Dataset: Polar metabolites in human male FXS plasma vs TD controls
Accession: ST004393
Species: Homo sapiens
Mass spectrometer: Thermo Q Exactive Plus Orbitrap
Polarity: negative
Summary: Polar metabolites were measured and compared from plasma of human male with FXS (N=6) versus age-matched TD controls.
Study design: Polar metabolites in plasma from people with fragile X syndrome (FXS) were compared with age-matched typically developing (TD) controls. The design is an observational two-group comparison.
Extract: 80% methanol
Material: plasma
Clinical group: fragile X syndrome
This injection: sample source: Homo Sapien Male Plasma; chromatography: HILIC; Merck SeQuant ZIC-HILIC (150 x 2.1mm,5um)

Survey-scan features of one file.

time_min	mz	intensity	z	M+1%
10.07	191.057	9.3e4	-	-
10.07	135.067	9.1e4	-	-
10.07	156.056	8.6e4	-	-
10.07	140.045	8.5e4	-	-
10.07	211.073	8.5e4	-	-
10.07	199.073	8.3e4	-	-
10.07	217.072	8.3e4	-	-
10.07	220.084	8.0e4	-	-
10.07	176.057	8.0e4	-	-
10.07	138.019	7.8e4	-	-
10.07	158.035	7.6e4	-	-
10.07	120.995	7.5e4	-	-
10.07	164.082	7.5e4	-	-
10.07	147.055	7.3e4	-	-
10.07	126.019	6.7e4	-	-
10.07	155.035	6.5e4	-	-
10.07	177.041	6.4e4	-	-
10.07	158.071	6.4e4	-	-
10.07	151.062	6.3e4	-	-
10.07	525.942	7.6e4	-	-
10.09	78.958	4.5e5	-	-
10.11	213.984	2.7e5	-	-
10.14	84.942	7.2e4	-	-
10.16	124.006	6.7e4	-	-
10.16	188.019	6.5e4	-	-
10.19	133.051	3.1e5	-	-
10.19	303.084	1.8e5	-	-
10.21	367.028	6.7e4	-	-
10.21	425.081	7.5e5	1	14
10.23	96.968	6.4e5	-	-
10.23	285.073	7.9e4	-	-
10.23	117.055	7.2e4	-	-
10.23	181.071	7.2e4	-	-
10.23	447.063	6.3e4	-	-
10.26	78.958	4.1e5	-	-
10.26	94.950	8.0e4	-	-
10.26	89.036	7.2e4	-	-
10.26	205.035	6.7e4	-	-
10.28	210.931	7.6e5	-	-
10.28	75.007	5.5e5	-	-
10.28	286.912	5.3e5	-	-
10.28	288.909	2.5e5	-	-
10.28	94.992	1.7e5	-	-
10.28	209.934	1.7e5	-	-
10.28	167.020	1.2e5	-	-
10.28	211.931	7.6e4	-	-
10.28	232.976	7.4e4	-	-
10.31	368.059	3.2e5	1	14
10.31	172.951	6.7e4	-	-
10.33	118.997	1.2e5	-	-
10.33	126.027	7.4e4	-	-
10.35	74.992	2.0e5	-	-
10.35	146.054	1.2e5	-	-
10.35	134.071	1.1e5	-	-
10.35	138.030	9.9e4	-	-
10.35	89.013	9.4e4	-	-
10.35	119.060	9.0e4	-	-
10.35	268.902	6.6e4	-	-
10.38	135.019	7.3e4	-	-
10.38	84.942	6.3e4	-	-
10.40	91.029	5.9e5	-	-
10.40	133.051	4.8e5	-	-
10.40	136.006	1.5e5	-	-
10.40	174.066	1.1e5	-	-
10.40	191.057	1.1e5	-	-
10.40	172.964	9.2e4	-	-
10.40	169.051	9.1e4	-	-
10.40	142.040	7.6e4	-	-
10.40	151.061	7.5e4	-	-
10.40	158.035	7.5e4	-	-
10.40	124.006	7.3e4	-	-
10.40	176.082	7.2e4	-	-
10.40	158.071	7.0e4	-	-
10.40	213.078	7.0e4	-	-
10.40	149.035	6.6e4	-	-
10.43	121.040	6.8e5	-	-
10.43	131.035	5.1e5	-	-
10.43	78.958	4.1e5	-	-
10.43	78.965	3.4e5	-	-
10.43	199.073	8.7e4	-	-
10.43	205.072	8.4e4	-	-
10.43	155.035	8.1e4	-	-
10.43	138.019	7.9e4	-	-
10.43	140.045	7.7e4	-	-
10.43	191.093	7.1e4	-	-
10.43	220.101	6.4e4	-	-
10.45	313.931	7.0e4	-	-
10.47	134.959	6.9e4	-	-
10.50	274.141	8.9e4	-	-
10.52	176.046	9.0e4	-	-
10.52	118.050	7.4e4	-	-
10.52	185.154	7.1e4	-	-
10.55	133.051	4.7e5	-	-
10.55	78.958	3.8e5	-	-
10.55	94.991	1.9e5	-	-
10.55	185.082	1.4e5	-	-
10.55	152.046	1.3e5	-	-
10.55	146.054	1.1e5	-	-
10.55	176.057	1.1e5	-	-
10.55	203.056	1.1e5	-	-
